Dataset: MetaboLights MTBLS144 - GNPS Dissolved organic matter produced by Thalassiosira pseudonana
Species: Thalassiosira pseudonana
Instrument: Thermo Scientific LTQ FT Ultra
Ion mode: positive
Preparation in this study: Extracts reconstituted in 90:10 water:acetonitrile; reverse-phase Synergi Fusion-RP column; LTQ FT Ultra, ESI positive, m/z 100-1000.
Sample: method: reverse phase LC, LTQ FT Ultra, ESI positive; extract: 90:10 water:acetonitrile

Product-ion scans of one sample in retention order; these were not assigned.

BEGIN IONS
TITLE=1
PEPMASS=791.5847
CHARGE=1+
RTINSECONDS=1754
519.5791 100
732.8265 58
723.1113 55
731.3691 51
755.7079 45
654.8622 45
521.2180 43
750.7253 43
664.8514 39
267.1412 38
619.3430 36
733.4993 36
674.2393 35
645.9238 35
END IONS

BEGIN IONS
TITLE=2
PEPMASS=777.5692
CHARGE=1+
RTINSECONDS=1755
658.4176 100
717.5470 64
692.3115 64
657.1976 62
730.2896 62
691.2921 60
660.4621 56
329.0687 43
724.5635 38
710.0848 37
609.1428 35
730.8937 34
289.9359 31
372.2313 28
END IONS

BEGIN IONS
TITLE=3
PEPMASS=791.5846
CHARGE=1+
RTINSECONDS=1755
457.4247 100
675.8730 75
755.3791 72
560.5262 61
749.1344 46
747.9407 41
674.8232 41
491.3376 41
632.7853 36
733.7610 31
654.4511 29
732.5662 26
519.4355 26
649.0123 25
END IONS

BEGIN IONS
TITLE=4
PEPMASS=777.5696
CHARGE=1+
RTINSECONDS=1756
731.3066 100
443.2169 99
640.7315 81
692.7756 66
708.8063 60
641.6738 59
717.4229 59
732.4874 56
714.5022 55
692.0043 51
431.2798 42
718.8127 41
719.8253 41
501.0871 40
END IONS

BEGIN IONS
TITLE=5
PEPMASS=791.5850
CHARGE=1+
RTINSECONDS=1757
723.1144 100
457.3866 66
746.6688 52
745.0147 52
674.8640 47
356.2977 45
675.8983 36
657.6593 34
655.4200 33
456.8317 32
727.9834 32
445.1517 30
691.4859 29
613.8024 28
END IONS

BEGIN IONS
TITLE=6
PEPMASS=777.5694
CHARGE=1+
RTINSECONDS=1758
708.4932 100
691.1947 99
587.8202 89
640.7494 76
709.1957 72
730.6091 53
492.9979 49
609.3676 48
731.9092 48
662.1704 44
732.7375 41
692.3676 41
590.9939 37
719.2899 30
END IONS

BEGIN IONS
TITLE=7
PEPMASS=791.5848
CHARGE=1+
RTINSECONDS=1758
357.3978 100
733.3341 87
734.1435 86
457.3427 65
619.6210 64
684.3185 48
458.1806 48
723.9790 46
671.5897 42
673.8220 40
377.3073 39
692.4011 38
664.4506 38
456.4138 35
END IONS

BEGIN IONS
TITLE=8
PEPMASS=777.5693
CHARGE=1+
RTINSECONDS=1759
717.1763 100
526.5889 48
593.8830 47
719.2841 40
374.0843 40
575.3699 38
708.0882 32
583.8657 26
749.5187 25
730.3984 24
690.8846 24
590.2567 23
724.3297 23
615.2283 21
END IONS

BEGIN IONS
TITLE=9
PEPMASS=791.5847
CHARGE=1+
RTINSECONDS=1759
673.0575 100
731.4338 59
755.2927 57
723.9575 46
417.7369 40
474.9305 38
539.1365 36
545.5620 35
617.9125 29
674.8852 29
745.0963 29
556.1669 25
687.0094 25
546.6475 25
END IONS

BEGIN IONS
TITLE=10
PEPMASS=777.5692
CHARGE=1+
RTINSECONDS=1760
718.9487 100
740.2266 89
657.5970 68
690.8704 64
459.3917 52
739.4788 44
610.2896 41
749.6564 37
659.3174 34
399.0909 31
742.3960 31
593.3027 31
722.3648 27
383.2312 27
END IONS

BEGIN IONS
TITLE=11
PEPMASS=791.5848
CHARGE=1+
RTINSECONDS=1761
732.8653 100
675.7164 95
587.2394 89
600.8464 62
755.1493 61
604.8131 52
709.4055 52
685.3210 51
457.1562 50
743.7664 49
644.6326 46
655.3990 46
521.5567 45
493.4082 43
END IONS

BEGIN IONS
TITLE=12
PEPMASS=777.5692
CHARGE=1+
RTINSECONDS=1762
708.7076 100
730.8776 65
719.0574 51
524.6375 38
674.4781 32
741.1767 31
657.3491 31
692.7553 29
736.7174 28
592.8932 27
632.1407 25
735.2643 24
709.3945 23
717.7614 23
END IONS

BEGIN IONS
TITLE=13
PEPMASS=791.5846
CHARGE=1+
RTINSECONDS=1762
675.8909 100
583.4114 44
671.4172 37
665.4120 35
557.9620 34
578.2479 31
431.8493 30
596.7001 30
744.9454 28
592.7056 24
420.9924 24
749.5340 23
616.3649 22
706.3436 21
END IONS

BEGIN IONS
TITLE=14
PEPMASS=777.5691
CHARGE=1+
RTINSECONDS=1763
395.2903 100
731.0793 92
691.4113 83
748.3527 66
724.5083 56
570.8479 48
640.5624 46
641.4233 44
590.8102 37
650.9655 37
510.5373 37
708.4905 37
730.1131 36
505.8218 29
END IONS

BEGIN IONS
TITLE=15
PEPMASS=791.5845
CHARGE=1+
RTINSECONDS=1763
723.3160 100
606.3605 92
673.9675 83
419.1563 72
708.8879 70
731.7762 66
608.4553 65
545.6101 64
745.3497 59
672.6390 59
722.2349 50
732.7394 45
355.1543 45
655.0133 41
END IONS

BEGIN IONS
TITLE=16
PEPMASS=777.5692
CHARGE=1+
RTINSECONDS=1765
708.6935 100
720.6707 65
383.3465 53
718.1586 50
641.9774 50
394.9532 46
722.4445 43
709.6056 36
660.7988 32
717.3027 29
547.0250 26
697.5118 23
701.6566 23
734.5688 21
END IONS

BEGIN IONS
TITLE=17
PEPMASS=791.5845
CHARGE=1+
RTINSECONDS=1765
647.0239 100
726.6999 95
730.1456 86
722.9614 82
603.6172 78
732.1417 77
546.4133 73
495.4879 69
656.2520 68
705.2166 67
746.5742 67
672.8651 60
547.1433 58
558.6497 55
END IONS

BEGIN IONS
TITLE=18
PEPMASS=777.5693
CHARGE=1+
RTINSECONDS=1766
395.2848 100
689.0182 80
631.1737 54
692.9000 50
710.0280 48
740.3585 46
730.8801 43
650.4566 40
718.3069 38
435.2586 36
748.4467 32
717.3080 32
723.4243 30
722.6434 28
END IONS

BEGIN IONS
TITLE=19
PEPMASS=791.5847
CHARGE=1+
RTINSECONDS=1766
705.7192 100
682.8590 85
418.9570 62
604.2041 53
605.4811 53
744.9924 52
545.3312 46
733.7476 46
732.3998 43
737.2188 43
471.3923 42
500.1295 37
608.3926 37
546.4788 36
END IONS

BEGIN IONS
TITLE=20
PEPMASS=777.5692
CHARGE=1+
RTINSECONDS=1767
709.0236 100
740.8074 97
732.6725 75
730.9706 57
748.7372 47
509.1292 46
286.8553 41
365.2076 40
481.0013 35
399.2478 30
740.1370 30
474.6686 29
668.5726 29
657.0668 28
END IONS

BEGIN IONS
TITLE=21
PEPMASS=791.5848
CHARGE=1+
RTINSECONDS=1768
745.4285 100
673.1185 91
722.7034 78
615.0369 76
731.2286 64
609.5956 63
704.6319 53
649.2543 47
644.0952 45
744.5331 45
489.3925 44
732.9153 43
390.2255 43
623.5091 37
END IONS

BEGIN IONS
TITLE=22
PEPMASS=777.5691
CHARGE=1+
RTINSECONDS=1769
719.2598 100
418.4899 84
692.3593 78
731.5112 74
647.2310 68
640.8801 67
741.0288 60
635.2413 58
509.2502 57
704.7340 42
712.4022 42
590.8954 41
657.3475 39
568.3857 35
END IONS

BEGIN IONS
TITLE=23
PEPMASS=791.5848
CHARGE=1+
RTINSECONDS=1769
744.9439 100
703.2537 84
732.7017 66
604.4052 48
734.5547 44
707.0499 39
649.3347 35
672.4346 34
673.5584 33
752.1569 31
722.6429 30
407.9361 30
522.5709 30
723.2500 28
END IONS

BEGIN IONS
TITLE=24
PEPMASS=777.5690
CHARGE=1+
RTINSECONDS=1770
731.1729 100
591.1942 95
741.2349 92
657.6026 65
708.7980 60
560.5571 60
534.9697 58
650.0057 48
609.2157 47
550.6734 42
662.4889 39
492.1099 35
556.9440 34
683.6429 31
END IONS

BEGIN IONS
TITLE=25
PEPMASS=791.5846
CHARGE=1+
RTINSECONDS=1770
706.5129 100
735.9623 68
619.2246 62
744.7791 43
676.1656 36
673.8344 33
278.9769 33
727.4895 33
481.2875 32
457.2683 32
671.6146 31
544.9240 29
546.3758 26
433.4026 26
END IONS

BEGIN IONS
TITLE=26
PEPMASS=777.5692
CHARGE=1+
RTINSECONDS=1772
503.3005 100
525.2205 99
521.1782 81
730.8865 79
719.3774 70
473.2126 68
661.1619 64
718.2610 64
509.5506 57
618.7982 54
311.0959 52
648.3331 49
535.4039 48
660.0600 48
END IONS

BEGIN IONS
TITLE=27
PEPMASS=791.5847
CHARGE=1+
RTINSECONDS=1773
744.9948 100
486.8113 64
604.4039 42
590.4347 42
521.5117 40
581.5764 38
735.9895 35
546.5918 35
706.4577 34
690.1854 34
745.8173 30
648.5317 29
731.6776 24
457.4221 23
END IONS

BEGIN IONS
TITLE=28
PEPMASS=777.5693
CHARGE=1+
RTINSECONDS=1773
730.5814 100
590.8522 78
724.2007 64
720.4582 61
718.4349 51
733.8233 49
725.5917 47
556.7808 42
719.2204 39
650.8878 37
741.5238 37
717.6025 32
507.1975 31
708.9070 30
END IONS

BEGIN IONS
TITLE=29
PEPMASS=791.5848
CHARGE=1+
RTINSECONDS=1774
744.6859 100
722.7782 98
747.9377 98
389.3208 81
756.0288 78
664.5427 65
603.3607 64
550.8596 61
676.0273 51
619.5404 50
602.7546 49
656.0493 48
519.3188 48
732.3640 45
END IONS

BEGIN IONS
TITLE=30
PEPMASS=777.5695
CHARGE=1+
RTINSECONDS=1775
691.0366 100
730.5771 73
526.7199 69
640.5999 67
699.0876 64
710.2917 60
660.8120 46
692.9263 43
590.9363 42
542.6551 42
397.1613 37
741.4178 37
709.1472 34
732.4993 32
END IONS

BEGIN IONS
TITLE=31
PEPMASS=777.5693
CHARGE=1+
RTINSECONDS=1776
719.1471 100
708.8660 65
691.2617 63
658.6440 57
694.9666 48
692.9225 46
670.5780 45
442.9757 43
577.4084 43
717.5078 34
666.5554 33
624.1844 28
684.4978 24
657.4539 21
END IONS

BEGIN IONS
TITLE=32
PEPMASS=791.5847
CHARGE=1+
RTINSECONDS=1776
604.8445 100
356.9357 78
537.4792 68
702.4427 64
664.7098 62
449.1827 51
722.6491 50
654.8229 44
701.4769 38
482.4343 38
707.4260 38
491.4786 34
530.8285 30
640.4250 30
END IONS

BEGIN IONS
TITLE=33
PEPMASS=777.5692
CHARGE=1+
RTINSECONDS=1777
658.8816 100
740.5081 51
709.2119 51
730.7292 50
660.0989 50
718.8898 49
721.2015 48
749.5654 39
731.3345 39
591.0787 38
476.4784 34
691.2612 29
661.0724 29
298.9227 24
END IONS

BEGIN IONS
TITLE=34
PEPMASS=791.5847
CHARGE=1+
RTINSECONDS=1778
605.3997 100
752.5289 62
732.8922 62
519.2954 61
749.4824 60
357.1499 59
705.1012 56
701.3236 46
509.5944 46
699.6066 45
540.1221 44
713.2678 43
533.5848 42
721.7527 41
END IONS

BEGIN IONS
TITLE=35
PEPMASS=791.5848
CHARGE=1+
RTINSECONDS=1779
722.5906 100
744.8702 51
528.8182 50
665.3220 37
687.3263 35
519.5141 33
675.7744 29
752.9741 28
420.9204 25
730.7453 25
674.4738 24
654.9907 23
553.5775 23
724.0985 22
END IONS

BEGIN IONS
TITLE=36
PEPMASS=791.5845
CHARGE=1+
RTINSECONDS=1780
744.7570 100
664.5095 81
744.1249 67
729.5795 63
604.9848 50
605.8121 39
558.3956 37
470.5060 35
675.9055 35
731.3882 34
666.0503 33
619.1212 30
519.5850 29
631.4051 28
END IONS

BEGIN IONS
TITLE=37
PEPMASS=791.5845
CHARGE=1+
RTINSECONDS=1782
674.2459 100
671.4667 72
674.7894 69
723.7135 61
704.7477 60
654.8245 57
519.3485 54
545.2283 50
727.2984 46
586.8412 37
605.0094 36
655.7375 35
518.2458 30
546.3147 28
END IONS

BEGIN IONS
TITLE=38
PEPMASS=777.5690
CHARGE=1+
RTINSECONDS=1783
724.3420 100
720.0175 95
708.1758 85
662.6613 70
544.7992 54
703.3728 52
356.0423 52
656.4636 50
668.1638 48
576.7936 43
503.9207 43
642.0583 42
708.8303 37
652.1143 31
END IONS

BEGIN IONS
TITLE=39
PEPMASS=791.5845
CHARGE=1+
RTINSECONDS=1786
722.6454 100
732.8671 31
733.4637 30
744.7463 27
676.5753 23
394.1516 22
602.7192 22
675.2616 21
433.2640 21
605.4302 20
724.2251 19
707.3464 18
589.0801 17
683.3392 17
END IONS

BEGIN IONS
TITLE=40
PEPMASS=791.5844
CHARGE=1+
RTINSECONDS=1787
528.9092 100
606.8570 97
605.0301 88
675.6898 81
744.9047 67
734.6632 50
646.5875 48
716.2562 45
676.6420 36
612.3463 34
700.6891 34
629.8718 28
706.6564 27
723.7855 27
END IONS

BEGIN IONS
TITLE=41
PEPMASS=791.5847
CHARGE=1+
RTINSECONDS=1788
653.9553 100
706.4780 66
682.2626 43
732.4722 36
434.1169 35
566.5048 34
655.7626 34
502.9806 31
672.9020 28
673.8985 27
655.1425 26
602.8343 26
703.1130 24
595.9450 23
END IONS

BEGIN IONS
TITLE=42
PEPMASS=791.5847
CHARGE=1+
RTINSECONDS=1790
722.5677 100
744.4863 95
673.3761 88
546.6533 51
545.6130 50
654.7551 48
664.5843 41
756.5123 41
672.8137 40
726.5601 38
707.0662 38
723.8362 37
385.4315 34
340.1853 31
END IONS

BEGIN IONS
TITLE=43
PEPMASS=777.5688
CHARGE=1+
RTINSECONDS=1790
719.2909 100
371.0915 23
740.5712 18
731.1653 15
474.3677 15
720.1140 14
659.3309 13
709.4216 13
609.1990 12
660.4382 9
735.6429 8
650.0737 8
429.1863 8
598.5692 7
END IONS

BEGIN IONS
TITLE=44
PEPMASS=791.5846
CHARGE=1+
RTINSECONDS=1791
722.5892 100
604.8842 90
665.3878 55
632.4813 54
734.3630 52
755.0790 45
731.6123 43
428.9462 41
294.3519 38
352.9466 36
372.2386 35
666.5262 35
663.0180 35
755.5817 33
END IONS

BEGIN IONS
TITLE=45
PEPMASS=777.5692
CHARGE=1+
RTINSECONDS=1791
719.3911 100
720.4313 77
660.8785 52
718.8845 42
730.7090 37
591.2805 29
741.5667 27
544.6389 26
590.5842 17
370.9227 16
535.4271 15
594.4074 14
739.0059 13
624.6704 12
END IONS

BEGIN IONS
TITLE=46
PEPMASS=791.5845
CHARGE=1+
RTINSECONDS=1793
605.5735 100
722.3450 93
545.4830 79
732.5897 65
674.6954 59
744.9385 52
565.4905 47
655.0629 45
662.7524 44
646.7975 38
692.4365 36
369.1857 35
675.8837 32
384.3964 31
END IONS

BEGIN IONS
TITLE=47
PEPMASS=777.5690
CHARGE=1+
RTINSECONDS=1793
719.2353 100
720.2372 33
722.3348 15
591.0580 13
661.2335 9
429.2472 8
693.8345 7
529.9497 7
657.7100 7
692.7769 7
741.1199 6
250.9850 5
371.1114 5
680.1390 5
END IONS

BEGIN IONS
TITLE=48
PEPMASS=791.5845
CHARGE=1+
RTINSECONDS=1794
676.1772 100
672.7583 43
705.9097 41
518.4473 36
604.6918 35
674.1227 31
732.6471 31
586.7224 25
715.9184 22
754.1707 21
539.8698 20
349.0149 18
605.8954 17
731.0931 17
END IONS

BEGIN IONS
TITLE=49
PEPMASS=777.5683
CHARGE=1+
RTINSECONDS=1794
719.2468 100
720.1990 60
709.8122 29
708.6324 16
651.0706 16
342.9836 16
730.5918 15
678.4530 15
608.1376 12
736.1349 11
447.2976 11
661.9967 11
724.1284 11
505.3443 9
END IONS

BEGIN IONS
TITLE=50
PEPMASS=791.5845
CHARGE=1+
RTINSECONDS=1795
673.9177 100
755.1873 100
722.5264 96
731.0196 75
732.4567 73
674.6575 61
673.0303 47
546.5489 42
559.7178 37
664.7076 35
478.2335 35
442.3532 31
346.2313 31
675.7350 29
END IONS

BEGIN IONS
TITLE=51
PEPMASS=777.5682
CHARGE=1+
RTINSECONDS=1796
719.1510 100
719.9556 31
660.7617 23
708.9255 19
740.7724 14
720.4952 14
641.3913 11
604.3130 10
622.8191 10
282.1542 9
730.2942 7
497.1176 7
741.5087 6
642.0286 6
END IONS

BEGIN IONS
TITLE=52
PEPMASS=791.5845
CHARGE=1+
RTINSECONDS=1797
673.0480 100
722.0880 91
744.8542 50
664.9567 39
545.5784 35
622.6336 32
676.1301 31
758.9968 29
644.7775 26
705.5226 26
604.7292 25
723.7824 24
556.9066 22
748.0032 21
END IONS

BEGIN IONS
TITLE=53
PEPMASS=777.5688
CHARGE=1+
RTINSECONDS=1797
719.2252 100
720.2032 54
660.7897 37
662.2910 28
690.6334 28
730.3512 25
709.7396 23
708.5929 21
652.7521 19
501.0027 18
610.4195 17
732.1810 17
677.2086 17
658.2388 17
END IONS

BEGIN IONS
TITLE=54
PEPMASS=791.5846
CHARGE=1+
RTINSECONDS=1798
616.5688 100
688.7673 82
664.6205 75
625.1594 63
732.9518 63
614.3399 58
315.2445 56
674.0596 55
647.3632 55
431.4764 53
545.6169 51
546.3369 49
586.2051 44
604.4996 43
END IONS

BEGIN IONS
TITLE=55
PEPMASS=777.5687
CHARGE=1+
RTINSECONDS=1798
720.3375 100
708.9987 74
719.4576 73
708.4582 38
660.5992 30
692.9037 25
640.7805 24
586.1584 22
661.9791 19
640.2278 18
540.6663 17
700.1516 17
722.3508 14
578.0645 13
END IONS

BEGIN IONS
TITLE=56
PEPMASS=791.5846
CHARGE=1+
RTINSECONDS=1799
722.6411 100
488.9342 100
631.0576 98
745.9597 83
654.6977 81
613.2219 51
652.8867 50
664.6869 46
614.4023 42
733.4359 41
545.0852 41
606.5457 37
732.2980 37
664.0007 37
END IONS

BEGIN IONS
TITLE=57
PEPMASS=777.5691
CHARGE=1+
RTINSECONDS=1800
719.2853 100
748.6002 53
684.4213 27
730.4543 25
660.7081 23
740.3042 23
475.1304 18
457.3862 16
662.4793 16
513.4756 15
740.9075 14
522.9902 14
465.1785 14
747.6285 14
END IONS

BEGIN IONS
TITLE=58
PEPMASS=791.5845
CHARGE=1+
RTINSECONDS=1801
745.0807 100
732.6824 56
750.4692 56
622.3155 53
606.2485 53
723.9455 46
722.9098 46
752.4161 43
506.4362 43
620.5544 42
674.5884 37
373.3147 34
614.5752 32
605.7028 31
END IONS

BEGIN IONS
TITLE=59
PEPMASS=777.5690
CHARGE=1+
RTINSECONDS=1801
719.2524 100
718.5212 46
730.6752 36
660.6850 36
709.1073 34
720.2524 30
708.5708 26
735.5339 20
652.1700 18
555.0002 17
659.0154 13
704.4848 12
371.0894 11
613.7526 11
END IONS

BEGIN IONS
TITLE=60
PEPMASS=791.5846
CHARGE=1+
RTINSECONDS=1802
674.6007 100
750.8105 58
605.0681 47
733.3995 44
722.5527 44
677.8196 44
706.0623 38
370.9277 35
357.2249 34
556.4915 34
453.4844 30
563.0687 27
673.2281 26
684.4456 24
END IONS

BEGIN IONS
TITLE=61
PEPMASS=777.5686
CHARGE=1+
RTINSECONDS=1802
719.4587 100
640.8774 29
720.2192 27
741.0885 25
660.6465 25
661.8182 24
676.7427 19
708.6708 18
709.9248 17
545.0936 17
545.6790 15
573.4279 14
556.6824 14
501.3366 14
END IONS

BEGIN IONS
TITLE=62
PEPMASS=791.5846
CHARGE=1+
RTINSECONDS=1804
744.4608 100
732.4819 88
620.2612 85
733.7343 72
545.3292 58
705.4513 57
674.7704 54
309.2786 53
605.1400 51
587.6873 44
731.3541 44
670.4911 41
683.5632 36
385.3089 33
END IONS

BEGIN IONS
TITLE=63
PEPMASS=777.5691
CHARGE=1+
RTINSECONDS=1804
719.1426 100
720.4520 27
731.6031 22
660.3988 20
661.1014 18
707.8430 16
718.4623 13
709.7607 12
708.8582 12
693.9966 12
662.0365 10
520.8996 10
609.5159 9
399.2132 9
END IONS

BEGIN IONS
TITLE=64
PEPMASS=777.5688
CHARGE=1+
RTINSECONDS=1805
719.5403 100
710.0125 77
718.9078 74
584.4799 73
660.9089 56
740.9094 54
730.8521 52
490.8684 48
641.1000 47
553.2123 42
593.4286 28
724.2822 27
642.2202 26
652.3141 26
END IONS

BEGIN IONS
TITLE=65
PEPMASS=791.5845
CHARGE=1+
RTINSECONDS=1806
624.4206 100
653.4887 71
689.2651 61
746.3295 59
722.9728 57
731.3069 54
616.1823 48
722.2579 47
665.5320 47
745.0588 42
673.6440 41
521.3392 41
733.3275 40
664.6979 39
END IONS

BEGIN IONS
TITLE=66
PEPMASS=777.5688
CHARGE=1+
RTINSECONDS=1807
719.1312 100
661.6292 94
660.7844 72
641.7520 58
508.2405 57
740.7813 55
708.1075 48
730.9761 48
709.9176 47
720.7263 42
740.1140 41
640.9223 37
742.4047 34
562.5917 28
END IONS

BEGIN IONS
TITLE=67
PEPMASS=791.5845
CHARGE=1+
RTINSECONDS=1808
745.6943 100
736.3306 54
664.7543 46
558.5297 44
647.2505 39
672.0507 37
605.0034 35
732.9864 30
520.3000 26
706.7696 25
361.2442 22
723.7344 22
752.2524 21
546.5576 21
END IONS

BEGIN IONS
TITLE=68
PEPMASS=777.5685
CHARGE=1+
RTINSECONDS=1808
719.1624 100
660.4682 43
724.3545 39
720.0969 38
722.2957 28
717.3833 19
651.4338 19
731.1536 18
709.9821 18
503.0226 18
737.8098 17
618.2631 16
663.0724 14
252.8979 12
END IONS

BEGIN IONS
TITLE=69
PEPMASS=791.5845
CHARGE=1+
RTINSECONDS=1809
655.7127 100
707.4623 61
662.1972 53
665.2018 50
509.1599 47
722.7809 45
545.5692 41
519.5694 39
588.1401 35
674.9895 34
396.0517 34
619.5692 32
750.8846 32
521.6448 32
END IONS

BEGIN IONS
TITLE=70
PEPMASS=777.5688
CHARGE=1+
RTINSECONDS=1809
661.9974 100
692.8049 85
718.3030 55
740.3757 52
535.0878 47
708.8394 39
660.6711 33
659.6131 33
610.2973 31
613.6475 29
575.6721 28
722.4319 24
724.4566 22
719.3859 22
END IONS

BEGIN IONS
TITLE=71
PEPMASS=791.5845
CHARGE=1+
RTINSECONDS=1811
606.5452 100
745.1220 66
732.2471 64
580.7106 60
604.9553 60
620.1404 59
731.3482 58
624.3485 54
722.4260 53
733.5937 51
706.6148 48
757.9207 47
710.7407 44
662.9108 41
END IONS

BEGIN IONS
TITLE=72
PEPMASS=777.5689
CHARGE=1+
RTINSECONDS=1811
716.4230 100
691.8108 64
724.5147 62
504.3807 56
718.9581 51
719.5404 50
281.2290 47
660.8788 46
708.8064 44
722.6488 43
614.9833 38
720.5100 36
544.7715 35
447.3830 34
END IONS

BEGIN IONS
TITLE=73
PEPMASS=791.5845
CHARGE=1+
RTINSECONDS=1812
545.5676 100
672.6350 80
722.6321 73
546.4851 52
724.5750 50
474.7282 49
684.4858 47
606.2357 46
665.8949 44
710.1796 40
654.5693 38
445.3279 34
560.4517 33
647.7892 33
END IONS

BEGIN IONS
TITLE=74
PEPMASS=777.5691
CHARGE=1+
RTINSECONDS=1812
709.1846 100
645.0079 81
562.4921 78
724.3459 76
693.6624 67
659.1024 64
730.8625 52
582.6464 44
708.3977 44
740.2681 43
514.5817 42
660.2471 42
601.5274 40
413.2667 39
END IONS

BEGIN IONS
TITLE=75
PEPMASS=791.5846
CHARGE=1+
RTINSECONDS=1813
545.2927 100
732.7043 96
755.4408 84
604.6808 81
744.6060 77
421.4933 75
677.7272 74
521.4810 58
451.1348 53
607.2597 53
745.7866 52
704.9321 47
678.3500 43
508.1409 42
END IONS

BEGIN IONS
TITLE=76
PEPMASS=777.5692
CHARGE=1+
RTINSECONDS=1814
731.6502 100
719.2807 71
724.3387 71
741.5381 58
231.2386 58
730.8163 51
710.3150 45
555.8726 44
662.4611 37
707.6881 36
703.3146 35
742.6580 32
660.6348 31
717.9457 30
END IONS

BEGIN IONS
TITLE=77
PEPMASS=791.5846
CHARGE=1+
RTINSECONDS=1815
604.4427 100
665.4122 77
587.0648 66
674.5763 53
664.5455 51
723.5651 50
754.8220 44
656.0455 41
628.3894 40
733.3777 38
672.8031 33
545.6099 29
611.7558 29
727.9752 29
END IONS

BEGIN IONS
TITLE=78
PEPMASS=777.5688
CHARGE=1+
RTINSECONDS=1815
660.5347 100
662.2343 30
523.3339 25
642.5934 23
708.8807 21
611.0895 21
694.9055 21
720.4576 20
668.7395 18
476.3360 18
562.7256 17
736.6820 17
531.3850 16
740.1371 15
END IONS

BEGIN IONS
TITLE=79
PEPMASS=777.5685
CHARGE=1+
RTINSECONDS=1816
650.0524 100
750.8765 81
724.2171 73
730.7981 70
690.6418 62
561.1827 55
720.6477 49
692.6357 46
708.9218 43
740.6768 43
503.8825 42
661.0510 35
503.1507 33
648.8098 32
END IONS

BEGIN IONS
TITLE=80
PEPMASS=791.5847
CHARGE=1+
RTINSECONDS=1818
676.0593 100
502.1623 86
545.5788 84
751.5992 84
755.1450 83
732.6309 83
564.0587 75
723.8972 65
537.1572 63
619.4021 59
606.4984 58
731.4289 57
315.0636 57
637.5876 56
END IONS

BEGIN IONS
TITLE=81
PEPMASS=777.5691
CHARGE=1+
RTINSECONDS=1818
447.0875 100
730.5246 87
709.1810 74
546.0671 73
659.1897 43
722.5314 39
432.8356 34
709.6841 33
662.0121 32
608.2290 31
699.7392 28
311.3677 26
637.6219 26
660.7980 25
END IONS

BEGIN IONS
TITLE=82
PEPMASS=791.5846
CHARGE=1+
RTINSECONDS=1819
654.7232 100
744.6395 58
724.0480 44
738.3583 44
438.0200 38
640.8000 36
498.9785 33
745.3315 32
733.6080 32
705.6022 31
659.2556 28
665.1326 26
662.8491 24
433.4530 24
END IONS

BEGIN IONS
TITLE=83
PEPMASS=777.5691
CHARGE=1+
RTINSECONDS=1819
724.1862 100
660.6141 91
661.4796 89
739.5772 72
504.6650 67
662.3330 62
730.7664 58
731.7162 51
741.8417 50
530.1145 46
717.0078 43
655.8443 40
722.3144 39
560.6195 36
END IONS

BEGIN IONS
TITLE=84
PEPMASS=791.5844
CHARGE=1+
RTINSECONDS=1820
664.9759 100
723.0145 72
649.6848 62
745.6617 52
698.9943 50
734.1130 40
722.2169 37
680.5011 36
545.2604 35
606.5665 35
634.0536 31
488.9900 30
745.0896 29
731.4643 28
END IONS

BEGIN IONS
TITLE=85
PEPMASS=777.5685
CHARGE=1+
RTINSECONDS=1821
720.5956 100
708.4825 81
724.4984 76
695.4871 71
740.8952 69
719.3510 48
580.4752 42
281.1865 41
610.1555 38
729.5694 38
658.8756 37
700.7275 36
717.5117 35
692.2832 33
END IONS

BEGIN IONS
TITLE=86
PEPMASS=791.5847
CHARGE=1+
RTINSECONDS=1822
722.5405 100
732.9046 62
558.2621 49
608.0483 23
733.5767 23
500.9833 22
664.4638 21
672.1945 20
517.6128 19
762.4037 19
723.6443 18
373.0862 18
411.3266 18
731.6010 16
END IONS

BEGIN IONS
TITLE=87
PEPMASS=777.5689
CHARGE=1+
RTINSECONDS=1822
660.9908 100
719.2277 91
660.3868 73
662.2625 73
731.6038 64
604.9940 59
670.5731 55
633.7237 51
740.8331 48
430.9301 47
506.2433 44
575.4765 44
354.9370 38
616.5091 36
END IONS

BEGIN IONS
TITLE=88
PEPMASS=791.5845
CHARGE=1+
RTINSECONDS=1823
744.6398 100
521.1888 84
597.4232 74
723.8499 73
734.4603 67
722.4484 66
263.9999 60
454.4740 50
550.6510 48
536.3494 46
707.2471 43
520.5222 42
672.5638 40
733.9034 39
END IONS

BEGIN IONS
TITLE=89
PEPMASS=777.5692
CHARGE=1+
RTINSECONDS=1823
719.3107 100
718.4761 74
724.3575 62
730.4692 49
709.4899 46
651.4987 40
740.7643 40
641.9852 40
660.7217 37
597.5775 34
716.5296 32
650.9050 30
662.4777 30
429.4423 26
END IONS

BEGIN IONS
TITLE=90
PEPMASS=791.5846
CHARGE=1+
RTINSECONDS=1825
654.9781 100
674.5449 100
662.6260 77
519.2853 58
680.6662 57
734.3004 56
735.5873 54
754.9039 52
545.5250 51
672.4069 49
722.2562 48
732.2494 46
567.1737 40
546.4253 38
END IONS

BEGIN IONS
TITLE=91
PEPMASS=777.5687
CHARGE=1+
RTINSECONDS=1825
717.1288 100
731.8210 84
719.3882 76
418.0360 69
724.4149 59
593.0159 56
457.6634 53
333.7327 51
662.5725 48
641.5671 48
546.8040 46
281.2690 46
617.4544 44
720.4390 44
END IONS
